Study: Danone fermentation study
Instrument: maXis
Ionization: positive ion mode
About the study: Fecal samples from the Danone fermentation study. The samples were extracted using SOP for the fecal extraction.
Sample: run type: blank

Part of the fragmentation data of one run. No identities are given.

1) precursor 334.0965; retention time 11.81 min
[105.0282, 52] [149.0610, 999] [150.0640, 157] [151.0648, 16] [151.0949, 18] [172.9500, 20] [193.1236, 14] [214.9050, 11]
[248.8705, 23] [252.9182, 16] [260.8516, 12] [267.8851, 14] [268.8947, 23] [274.9137, 11] [278.7254, 16] [289.1385, 17]
[304.8893, 21] [310.0561, 18] [324.8912, 14] [330.8485, 39]

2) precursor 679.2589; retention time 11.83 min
[337.0292, 58] [337.1032, 376] [338.1115, 239] [360.1927, 61] [365.1347, 999] [366.1424, 184] [434.8088, 50] [436.5108, 67]
[468.7993, 47] [506.7297, 61] [515.1384, 73] [542.7480, 64] [561.9433, 108] [570.9220, 52] [577.8255, 47] [578.0187, 79]
[587.9202, 64] [594.8025, 58] [604.4426, 79] [610.3078, 87] [623.8719, 50] [624.8314, 82] [634.6677, 52] [670.5443, 58]
[674.6422, 76]

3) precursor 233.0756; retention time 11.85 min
[105.0315, 29] [118.9212, 27] [151.9370, 40] [160.9898, 26] [172.9782, 31] [176.9937, 33] [177.9703, 32] [179.0044, 23]
[187.1069, 21] [193.9346, 27] [197.0100, 63] [204.9431, 26] [209.0740, 113] [211.9423, 27] [215.0248, 50] [215.1086, 39]
[218.0491, 22] [218.0718, 27] [229.9419, 23] [233.0779, 999]

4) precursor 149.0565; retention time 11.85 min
[105.0336, 200] [109.0249, 24] [125.9761, 14] [134.0965, 14] [135.1031, 37] [149.0592, 999]

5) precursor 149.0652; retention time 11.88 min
[105.0046, 68] [105.0327, 999] [106.9638, 61] [116.9686, 74] [119.9761, 74] [121.9608, 74] [126.9969, 68] [135.1021, 148]
[140.9534, 74] [144.9866, 88]

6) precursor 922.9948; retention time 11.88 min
[186.0302, 71] [229.9252, 186] [238.9543, 156] [245.9380, 67] [246.9205, 75] [247.9336, 562] [248.9176, 84] [250.9137, 227]
[267.9879, 77] [299.9267, 124] [317.9289, 73] [319.9293, 94] [321.9266, 330] [339.9380, 105] [359.9417, 73] [431.9533, 103]
[433.9499, 105] [451.9576, 139] [453.9498, 440] [543.9551, 67] [545.9664, 163] [563.9668, 94] [565.9633, 410] [566.9593, 71]
[657.9605, 172] [677.9752, 662] [789.9892, 999] [790.9824, 122]

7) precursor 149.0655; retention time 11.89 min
[78.9975, 177] [99.0030, 120] [105.0140, 143] [105.0327, 999] [106.0389, 108] [122.0171, 137] [134.0930, 302] [135.1034, 405]
[139.9759, 108]

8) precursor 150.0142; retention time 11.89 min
[80.9937, 88] [87.0469, 211] [88.0120, 88] [95.0523, 122] [98.9995, 181] [105.0338, 999] [106.0335, 166] [108.9867, 103]
[134.0890, 108] [135.1064, 509] [136.1091, 220] [144.9796, 166] [150.0124, 543]

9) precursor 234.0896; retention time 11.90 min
[81.0698, 310] [105.0311, 338] [143.9903, 338] [149.9408, 267] [155.1086, 338] [155.9737, 295] [170.9162, 282] [176.9665, 366]
[184.0918, 549] [188.9263, 999] [191.9736, 338] [204.9379, 267] [210.9488, 239] [211.9276, 422] [212.9855, 324] [214.9770, 549]
[215.0207, 366] [227.9406, 267] [234.0867, 929]

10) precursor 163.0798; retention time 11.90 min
[91.0387, 79] [105.0384, 70] [114.9723, 73] [117.9827, 110] [119.9735, 64] [120.9820, 116] [129.9623, 76] [135.9715, 79]
[163.0758, 999]

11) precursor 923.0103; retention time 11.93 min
[153.0025, 63] [167.9384, 54] [175.9873, 43] [229.9191, 52] [245.9393, 82] [247.9337, 194] [248.9127, 75] [250.9144, 116]
[256.9681, 67] [299.9241, 45] [319.9293, 84] [321.9306, 116] [339.9412, 82] [342.9197, 43] [431.9415, 46] [433.9529, 42]
[453.9471, 206] [454.9495, 48] [545.9628, 49] [563.9752, 83] [565.9666, 223] [657.9686, 42] [677.9753, 318] [789.9907, 612]
[790.9923, 56] [791.0242, 53] [808.0019, 96] [923.0118, 999]

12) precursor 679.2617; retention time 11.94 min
[99.0445, 39] [163.0768, 32] [168.9503, 34] [337.1048, 303] [338.1094, 69] [363.1825, 35] [364.0592, 32] [365.1365, 999]
[365.8426, 34] [366.1287, 132] [373.0461, 32] [407.8113, 35] [469.1113, 39] [472.7732, 27] [492.2814, 55] [495.9632, 28]
[496.7202, 27] [498.9073, 54] [499.9483, 30] [588.3324, 54] [594.0721, 30] [594.1231, 59] [604.6534, 39] [620.0960, 49]
[644.2984, 35] [647.1239, 50] [648.5760, 35] [658.8209, 37]

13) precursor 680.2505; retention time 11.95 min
[181.0817, 57] [259.9595, 50] [266.9019, 43] [337.1036, 712] [338.1181, 100] [339.1110, 89] [362.7767, 39] [365.1342, 999]
[366.0259, 52] [366.0870, 71] [366.1345, 155] [367.1401, 46] [379.7876, 57] [382.7726, 43] [414.0480, 41] [432.8956, 39]
[437.8390, 48] [510.7452, 43] [518.8675, 46] [548.8282, 59] [563.6612, 64] [567.8287, 43] [627.2011, 39]

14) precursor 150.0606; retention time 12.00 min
[95.0477, 96] [105.0338, 999] [106.9131, 92] [120.0873, 105] [126.9600, 113] [134.0957, 140] [135.0752, 118] [135.1054, 733]
[136.1063, 113] [144.9762, 113] [150.0632, 946]

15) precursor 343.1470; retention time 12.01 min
[105.0350, 271] [147.0847, 90] [149.0576, 56] [163.0085, 37] [163.0766, 999] [164.0803, 212] [165.0378, 45] [180.9744, 33]
[183.0706, 56] [197.0268, 37] [220.8589, 45] [249.9219, 39] [283.0233, 43] [285.8963, 35] [296.9875, 45] [297.0843, 33]
[331.2278, 58] [343.1487, 39]

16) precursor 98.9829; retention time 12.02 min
[87.0049, 269] [93.0021, 39] [96.0097, 201] [98.9840, 999]

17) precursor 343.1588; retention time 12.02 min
[105.0336, 701] [136.9304, 47] [149.0614, 134] [152.0062, 45] [163.0750, 999] [216.9850, 56] [231.0202, 56] [238.9948, 50]
[262.9226, 43] [272.8765, 56] [273.1017, 50] [281.0860, 52] [304.0603, 37] [313.8797, 61] [315.0702, 33] [332.9369, 48]

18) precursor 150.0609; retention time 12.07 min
[98.9999, 84] [105.0333, 892] [106.0356, 172] [113.0247, 149] [118.9194, 158] [122.0879, 84] [126.9706, 130] [134.1002, 116]
[135.1059, 344] [144.9599, 98] [150.0629, 999]

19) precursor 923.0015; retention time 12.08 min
[229.9167, 86] [245.9370, 101] [247.9312, 254] [248.9156, 88] [250.9090, 43] [259.9353, 44] [286.9476, 38] [301.9194, 38]
[315.9435, 39] [319.9333, 59] [321.9281, 101] [329.9769, 37] [339.9426, 105] [341.9273, 46] [342.9282, 39] [413.9333, 61]
[453.9519, 103] [472.9414, 51] [545.9503, 63] [563.9715, 62] [565.9609, 218] [657.9710, 52] [675.9851, 83] [677.9785, 493]
[678.9797, 114] [789.9903, 482] [790.9839, 145] [923.0124, 999]

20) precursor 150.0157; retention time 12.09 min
[105.0339, 999] [127.0001, 87] [131.9932, 75] [135.1062, 737] [141.9811, 112] [144.9579, 120] [150.0134, 410]

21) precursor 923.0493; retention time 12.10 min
[167.9414, 81] [229.9218, 139] [245.9347, 74] [247.9378, 218] [249.9193, 81] [250.9033, 76] [299.9304, 88] [319.9311, 76]
[321.9285, 384] [341.9379, 76] [342.9171, 134] [350.9659, 78] [431.9543, 96] [433.9405, 177] [451.9584, 74] [453.9459, 142]
[454.9397, 126] [545.9547, 88] [565.9587, 289] [566.9789, 86] [655.9805, 84] [658.9810, 71] [675.9791, 89] [677.9719, 440]
[678.9772, 94] [789.9212, 126] [789.9927, 999] [790.9885, 141]

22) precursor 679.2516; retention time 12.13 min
[233.0843, 59] [337.1045, 765] [338.1186, 127] [339.1131, 76] [341.9038, 56] [365.0443, 56] [365.0824, 59] [365.1356, 999]
[366.0980, 59] [366.1382, 460] [368.1527, 102] [392.0895, 104] [392.9128, 71] [408.7949, 59] [422.3287, 73] [440.8596, 45]
[453.9297, 73] [498.9254, 45] [523.1534, 62] [557.2192, 65] [563.6717, 59] [564.8796, 45] [568.9235, 59] [588.6178, 45]
[641.3576, 79] [653.7651, 65]

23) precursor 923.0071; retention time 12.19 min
[83.0253, 60] [175.9887, 61] [227.9232, 41] [229.9253, 46] [245.9384, 70] [246.9184, 62] [247.9324, 140] [249.9244, 61]
[250.9122, 51] [268.9189, 40] [301.9278, 45] [319.9119, 41] [319.9381, 75] [321.9306, 237] [339.9350, 44] [341.9299, 52]
[342.9161, 41] [451.9532, 85] [453.9482, 107] [454.9303, 67] [563.9630, 44] [565.9622, 152] [657.9656, 81] [677.9741, 313]
[678.9761, 44] [789.9890, 612] [790.9982, 64] [923.0126, 999]

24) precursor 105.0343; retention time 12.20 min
[77.0388, 135] [95.0453, 59] [105.0343, 999]

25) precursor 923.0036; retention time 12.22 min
[212.9158, 46] [229.9248, 41] [232.9214, 35] [245.9374, 29] [247.9272, 126] [250.9195, 43] [299.9224, 29] [319.9461, 51]
[321.9221, 120] [341.9380, 68] [429.9663, 29] [432.9564, 30] [453.9514, 81] [462.9788, 29] [481.7095, 37] [543.9578, 65]
[545.9539, 119] [565.9578, 220] [566.9540, 42] [657.9725, 60] [658.9734, 37] [675.9787, 31] [677.9761, 367] [678.9742, 43]
[775.8387, 33] [789.9872, 525] [790.9985, 74] [923.0150, 999]

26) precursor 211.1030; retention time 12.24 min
[97.0314, 58] [105.0348, 371] [106.0377, 112] [132.9024, 74] [149.0393, 179] [149.0606, 999] [150.0597, 96] [153.0465, 58]
[170.9150, 77] [188.9240, 77] [196.1361, 70] [206.9416, 51]

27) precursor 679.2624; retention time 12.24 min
[151.8228, 46] [179.0022, 69] [274.0192, 61] [296.0916, 52] [337.1003, 399] [337.4183, 43] [338.1053, 97] [339.1086, 63]
[365.1347, 999] [366.1379, 228] [367.1434, 124] [375.8471, 52] [380.9770, 39] [399.0896, 65] [482.3801, 35] [506.8534, 65]
[535.9202, 91] [549.8866, 72] [563.5408, 35] [570.3410, 48] [589.6470, 37] [608.7778, 72] [630.0369, 37] [647.7322, 56]
[669.5421, 39] [670.8172, 48] [676.9061, 43]

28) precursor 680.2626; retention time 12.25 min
[85.8957, 73] [105.0352, 51] [149.0516, 46] [227.0299, 44] [310.8189, 39] [336.7822, 46] [337.1055, 857] [338.1030, 133]
[339.1117, 78] [350.7853, 39] [365.1371, 999] [366.1393, 565] [367.1360, 48] [404.8012, 46] [405.0178, 46] [423.2494, 55]
[448.8149, 64] [456.8345, 51] [472.9220, 60] [484.8919, 62] [510.6613, 39] [518.2825, 73] [518.8577, 53] [538.7485, 46]
[557.1600, 78] [585.7255, 39] [588.1237, 60]

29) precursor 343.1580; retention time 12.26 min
[105.0336, 145] [163.0098, 35] [163.0749, 999] [164.0779, 183] [173.1289, 37] [217.0649, 31] [225.2549, 30] [228.9960, 47]
[260.9892, 38] [265.0063, 35] [280.7917, 28] [284.0256, 25] [285.0326, 32] [306.8814, 30] [308.8613, 38] [314.0343, 43]

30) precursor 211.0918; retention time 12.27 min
[105.0335, 667] [124.0478, 37] [149.0599, 999] [150.0671, 105] [154.0703, 60] [177.0900, 56] [182.0993, 43] [184.1267, 95]
[188.9822, 56] [193.9260, 37] [195.1164, 60] [204.9753, 47]
